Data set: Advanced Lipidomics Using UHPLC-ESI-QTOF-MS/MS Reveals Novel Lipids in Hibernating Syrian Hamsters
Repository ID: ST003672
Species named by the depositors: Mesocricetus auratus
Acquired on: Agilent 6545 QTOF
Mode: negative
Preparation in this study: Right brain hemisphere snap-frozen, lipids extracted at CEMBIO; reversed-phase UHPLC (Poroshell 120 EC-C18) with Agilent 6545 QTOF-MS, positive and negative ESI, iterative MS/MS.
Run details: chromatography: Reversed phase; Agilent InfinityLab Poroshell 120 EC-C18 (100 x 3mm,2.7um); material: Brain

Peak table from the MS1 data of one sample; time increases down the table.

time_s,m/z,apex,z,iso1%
813,253.082,6.2e2,-,-
813,824.770,8.6e2,-,-
813,792.744,8.1e2,1,52
814,549.560,1.2e3,-,-
814,1090.921,7.1e2,1,77
816,337.204,6.4e2,-,-
817,306.218,6.3e2,-,-
818,265.147,1.8e3,-,-
818,905.828,1.2e3,1,85
818,551.009,1.4e3,-,-
820,983.019,1.4e3,-,-
820,482.321,6.4e2,-,-
821,605.020,8.6e2,-,-
822,313.166,8.0e2,-,-
822,305.056,6.4e2,-,-
823,813.007,8.7e2,-,-
824,795.763,1.2e3,-,-
824,306.026,8.5e2,-,-
824,890.817,3.2e3,1,58
824,690.998,8.1e2,-,-
824,501.241,6.2e2,-,-
824,839.789,6.8e2,-,-
825,419.239,8.6e2,-,-
825,794.759,2.0e3,-,-
825,893.792,6.9e2,-,-
825,1053.884,1.2e3,1,76
826,482.321,7.0e2,-,-
826,237.080,6.7e2,-,-
826,341.200,5.8e2,-,-
826,838.786,1.1e3,-,-
827,119.946,7.6e2,-,-
827,421.202,9.8e2,-,-
828,523.034,1.5e3,-,-
829,185.081,6.5e2,-,-
831,563.576,7.1e2,-,-
831,93.034,7.0e2,-,-
831,353.203,5.9e2,-,-
832,269.248,2.1e3,-,-
832,213.185,5.9e2,-,-
832,527.446,8.5e2,-,-
832,997.012,1.2e3,-,-
832,920.863,8.0e2,-,-
833,983.018,1.2e3,-,-
833,892.833,6.0e2,1,77
833,441.033,2.6e3,-,-
834,921.868,6.0e2,-,-
834,87.045,9.8e2,-,-
834,509.021,6.3e2,-,-
834,633.018,1.3e3,-,-
834,280.977,6.4e2,-,-
834,171.139,7.4e2,-,-
835,482.297,7.2e2,-,-
836,481.026,6.7e2,-,-
837,880.997,6.0e2,-,-
838,809.778,6.2e2,-,-
838,169.086,5.9e2,-,-
839,495.041,6.0e2,-,-
839,808.775,1.0e3,-,-
840,205.160,7.1e2,-,-
840,605.027,6.3e2,-,-
841,121.029,1.0e3,-,-
842,423.297,8.3e2,-,-
843,185.081,7.1e2,-,-
843,399.023,6.6e2,-,-
844,605.020,7.2e2,-,-
844,132.923,1.4e3,-,-
845,934.871,6.9e2,-,-
846,633.023,8.9e2,-,-
846,337.204,6.5e2,-,-
846,933.860,7.7e2,-,-
848,327.182,7.1e2,-,-
848,446.963,5.9e2,-,-
848,143.021,6.3e2,-,-
849,717.587,3.6e3,-,-
849,715.018,7.7e2,-,-
850,983.018,1.2e3,-,-
851,185.154,8.1e2,-,-
852,131.034,6.1e2,-,-
852,537.029,5.9e2,-,-
853,918.849,6.0e2,-,-
853,353.202,6.0e2,-,-
853,93.034,6.4e2,-,-
854,900.943,6.0e2,-,-
854,269.212,1.1e3,-,-
855,822.791,1.3e3,1,53
857,605.021,6.2e2,-,-
859,93.034,5.9e2,-,-
859,341.198,6.6e2,-,-
859,482.297,5.9e2,-,-
860,288.030,6.0e2,-,-
860,551.025,2.1e3,1,17
861,565.024,1.8e3,-,-
861,131.034,6.3e2,-,-
862,964.889,6.7e2,-,-
863,509.020,6.5e2,-,-
864,920.863,6.8e2,1,69
864,101.060,6.2e2,-,-
865,983.019,1.3e3,-,-
865,773.004,5.9e2,-,-
869,119.946,6.5e2,-,-
869,157.123,6.3e2,-,-
871,403.264,9.7e2,-,-
871,313.166,6.5e2,-,-
873,983.019,1.5e3,-,-
874,389.290,6.5e2,-,-
874,242.176,7.5e2,-,-
874,483.022,1.8e3,-,-
874,551.023,1.6e3,-,-
875,938.989,7.2e2,-,-
875,171.066,1.1e3,-,-
876,353.202,6.9e2,-,-
876,633.014,1.2e3,-,-
876,313.167,6.8e2,-,-
877,139.006,5.8e2,-,-
879,327.182,7.2e2,-,-
879,551.027,2.0e3,-,-
880,605.021,7.5e2,-,-
881,650.979,9.2e2,-,-
881,93.034,6.9e2,-,-
881,934.879,6.6e2,-,-
882,199.170,7.5e2,-,-
883,519.347,6.4e2,-,-
883,581.391,6.0e2,-,-
884,118.969,1.1e3,-,-
884,805.984,2.2e3,-,-
885,337.204,7.0e2,-,-
885,605.036,6.3e2,-,-
886,687.025,6.4e2,-,-
886,773.006,5.9e2,-,-
888,482.321,6.8e2,-,-
888,898.962,6.2e2,-,-
889,341.269,6.0e2,-,-
890,771.016,1.1e3,-,-
891,983.994,5.9e2,-,-
892,605.018,7.3e2,-,-
892,341.198,6.1e2,-,-
894,279.232,1.3e3,-,-
895,116.972,2.5e3,-,-
895,131.034,6.6e2,-,-
895,313.166,6.4e2,-,-
896,306.995,6.1e2,-,-
896,689.015,8.4e2,-,-
897,423.297,7.2e2,-,-
898,983.019,1.6e3,-,-
900,948.894,7.5e2,-,-
901,778.590,6.1e2,-,-
902,306.218,6.1e2,-,-
902,605.025,6.4e2,-,-
904,213.186,6.2e2,-,-
904,839.026,6.8e2,-,-
905,83.930,7.9e2,-,-
906,482.321,6.9e2,-,-
906,1071.895,1.4e3,1,72
906,253.082,8.7e2,-,-
906,1134.890,7.4e2,1,112
907,119.946,6.5e2,-,-
908,143.991,3.0e3,-,-
908,253.217,6.3e2,-,-
908,551.009,1.5e3,-,-
909,341.198,6.9e2,-,-
909,236.078,3.0e3,-,-
909,647.027,1.6e3,-,-
910,895.009,6.8e2,-,-
911,489.190,7.1e2,-,-
911,446.964,5.8e2,-,-
912,80.917,8.0e2,-,-
913,102.932,1.3e3,-,-
913,185.081,5.9e2,-,-
913,605.020,7.1e2,-,-
913,288.030,6.5e2,-,-
914,482.298,6.3e2,-,-
915,317.020,6.0e2,-,-
915,83.012,5.9e2,-,-
916,407.187,1.0e3,-,-
916,341.201,6.1e2,-,-
916,718.013,6.0e2,-,-
917,551.009,1.7e3,-,-
917,605.038,6.6e2,-,-
918,143.021,6.9e2,-,-
921,241.217,1.7e3,-,-
921,553.005,6.6e2,-,-
922,304.046,8.7e2,-,-
922,605.025,6.0e2,-,-
922,699.478,5.8e2,-,-
922,93.034,7.4e2,-,-
924,341.268,6.1e2,-,-
925,119.946,6.1e2,-,-
925,940.951,6.3e2,-,-
926,317.020,6.4e2,-,-
926,359.030,1.9e3,-,-
927,691.003,5.9e2,-,-
928,227.201,1.5e3,-,-
929,353.201,6.7e2,-,-
930,239.128,6.1e2,-,-
931,326.187,2.3e3,-,-
931,313.164,7.3e2,-,-
931,317.020,6.4e2,-,-
931,242.176,7.2e2,-,-
932,185.081,5.9e2,-,-
933,605.019,7.4e2,-,-
933,568.976,1.2e3,-,-
933,715.019,7.6e2,-,-
934,633.018,1.3e3,-,-
934,983.019,1.5e3,-,-
935,880.996,7.7e2,-,-
936,299.258,6.6e2,-,-
938,773.007,6.2e2,-,-
939,983.019,1.5e3,-,-
939,341.198,5.9e2,-,-
939,687.022,6.1e2,-,-
939,509.020,7.2e2,-,-
939,482.321,6.1e2,-,-
940,605.022,6.7e2,-,-
940,485.001,8.8e2,-,-
941,746.974,5.9e2,-,-
941,900.942,6.2e2,-,-
941,294.180,6.2e2,-,-
941,605.029,5.9e2,-,-
944,312.171,1.8e3,-,-
944,270.252,6.0e2,-,-
944,373.202,5.9e2,-,-
944,465.466,5.8e2,-,-
944,187.097,9.7e2,-,-
944,253.217,6.1e2,-,-
947,305.057,6.6e2,-,-
947,237.080,6.1e2,-,-
948,337.204,7.7e2,-,-
948,341.269,6.3e2,-,-
948,238.074,6.1e2,-,-
949,773.009,6.5e2,-,-
950,345.015,1.4e3,-,-
951,265.007,1.2e3,-,-
951,537.029,6.2e2,-,-
952,605.025,6.2e2,-,-
953,322.967,8.8e2,-,-
953,366.270,6.1e2,-,-
953,553.005,6.1e2,-,-
953,605.021,6.5e2,-,-
955,353.202,6.9e2,-,-
955,253.216,6.1e2,-,-
955,298.156,7.0e2,-,-
956,983.018,1.4e3,-,-
956,437.435,6.7e2,-,-
956,98.939,1.8e3,-,-
959,131.034,7.5e2,-,-
959,715.016,7.2e2,-,-
960,341.269,6.6e2,-,-
962,482.320,6.6e2,-,-
962,297.152,2.8e3,-,-
962,437.435,6.6e2,-,-
964,605.021,7.2e2,-,-
964,551.009,1.5e3,-,-
966,253.217,6.2e2,-,-
966,773.015,6.2e2,-,-
966,309.173,1.2e3,-,-
966,305.056,6.8e2,-,-
968,472.003,7.1e2,-,-
968,185.081,6.5e2,-,-
968,860.923,5.9e2,-,-
968,446.962,6.3e2,-,-
970,551.026,2.0e3,-,-
971,451.451,6.1e2,-,-
971,292.202,6.3e2,-,-
972,353.202,7.5e2,-,-
972,280.978,6.3e2,-,-
973,715.020,7.4e2,-,-
973,633.019,1.3e3,-,-
974,900.943,6.9e2,-,-
974,551.009,1.7e3,-,-
974,513.991,6.5e2,-,-
975,715.015,7.2e2,-,-
976,313.167,6.8e2,-,-
978,475.407,5.8e2,-,-
978,83.930,7.5e2,-,-
980,551.021,1.6e3,-,-
981,393.171,9.0e2,-,-
982,93.034,5.8e2,-,-
983,115.920,2.5e3,-,-
984,313.167,6.2e2,-,-
984,633.017,1.3e3,-,-
985,402.999,6.0e2,-,-
985,237.080,5.8e2,-,-
987,447.270,9.2e2,-,-
987,143.021,6.2e2,-,-
989,983.019,1.3e3,-,-
989,732.982,9.0e2,-,-
989,80.917,7.8e2,-,-
990,551.025,2.0e3,1,20
990,774.969,1.1e3,-,-
990,119.946,7.7e2,-,-
990,185.081,6.5e2,-,-
991,277.028,1.2e3,-,-
992,605.028,6.2e2,-,-
992,298.155,6.4e2,-,-
992,340.203,2.1e3,-,-
993,690.998,9.1e2,-,-
994,327.182,7.3e2,-,-
995,495.041,5.9e2,-,-
995,996.009,3.7e3,-,-
996,101.061,6.4e2,-,-
997,551.009,1.4e3,-,-
998,633.013,1.3e3,-,-
999,605.020,7.6e2,-,-
1000,806.987,6.2e2,-,-
1000,341.198,5.8e2,-,-
1000,327.181,7.7e2,-,-
1000,715.018,8.3e2,-,-
1002,551.009,1.6e3,-,-
1003,692.968,7.6e2,-,-
1003,389.290,6.1e2,-,-
1004,213.185,6.1e2,-,-
1005,341.198,6.2e2,-,-
1005,773.004,6.2e2,-,-
1006,263.012,6.3e2,-,-
1006,83.930,7.6e2,-,-
1007,482.318,5.9e2,-,-
1007,816.959,9.2e2,-,-
1008,605.022,7.2e2,-,-
1009,896.985,6.8e2,-,-
1009,605.025,6.3e2,-,-
1009,486.973,1.2e3,-,-
1010,982.995,2.2e3,-,-
1011,446.961,5.9e2,-,-
1014,715.019,8.0e2,-,-
1016,341.199,6.8e2,-,-
1016,353.202,7.1e2,-,-
1017,509.017,6.2e2,-,-
1018,605.023,7.2e2,-,-
1018,362.981,9.4e2,-,-
1018,493.338,6.2e2,-,-
1019,232.170,8.6e2,-,-
1019,142.020,2.4e3,-,-
1019,633.014,1.3e3,-,-
1020,288.030,7.2e2,-,-
1020,319.015,6.6e2,-,-
1022,183.102,1.2e3,-,-
1024,101.002,7.9e2,-,-
1024,83.012,6.1e2,-,-
1025,467.410,6.1e2,-,-
1027,446.961,6.7e2,-,-
1028,213.186,5.9e2,-,-
1032,93.034,6.4e2,-,-
1033,983.019,1.5e3,-,-
1033,353.200,6.5e2,-,-
1033,97.931,6.2e2,-,-
1034,253.081,8.1e2,-,-
1034,183.005,1.4e3,-,-
1034,882.985,5.9e2,-,-
1035,551.009,1.4e3,-,-
1036,338.238,6.2e2,-,-
1037,171.138,6.6e2,-,-
1037,605.027,5.9e2,-,-
1037,715.019,7.0e2,-,-
1038,131.034,6.2e2,-,-
1038,938.988,7.1e2,-,-
1039,446.963,5.9e2,-,-
1040,280.978,6.0e2,-,-
1040,292.202,6.8e2,-,-
1040,341.199,6.1e2,-,-
1041,306.995,5.8e2,-,-
1041,663.000,6.0e2,-,-
1041,353.203,5.9e2,-,-
1041,130.943,6.9e2,-,-
1042,595.994,7.0e2,-,-
1042,605.021,8.0e2,-,-
1042,529.273,6.1e2,-,-
1043,715.019,7.3e2,-,-
1043,157.122,9.3e2,-,-
1043,519.347,6.4e2,-,-
1044,526.989,1.1e3,-,-
1045,633.018,1.3e3,-,-
1045,481.026,7.4e2,-,-
1046,312.297,6.7e2,-,-
1047,773.005,6.0e2,-,-
1047,185.081,7.2e2,-,-
1048,551.009,1.6e3,-,-
1049,437.436,6.2e2,-,-
1049,746.976,6.3e2,-,-
1050,509.021,6.7e2,-,-
1050,776.969,6.4e2,-,-
1051,983.019,1.4e3,-,-
1052,444.984,9.8e2,-,-
1052,237.080,6.6e2,-,-
1052,313.166,7.6e2,-,-
1053,773.006,6.2e2,-,-
1055,171.138,6.2e2,-,-
1056,348.014,7.4e2,-,-
1057,297.279,6.0e2,-,-
1058,983.020,1.3e3,-,-
1058,93.034,6.1e2,-,-
1061,860.923,6.2e2,-,-
1061,955.970,6.4e2,-,-
1061,355.284,6.0e2,-,-
1062,313.167,7.3e2,-,-
1062,242.176,5.9e2,-,-
1062,512.020,1.2e3,-,-
1063,253.082,6.2e2,-,-
1064,93.034,6.1e2,-,-
1065,327.182,8.0e2,-,-
1066,139.006,5.9e2,-,-
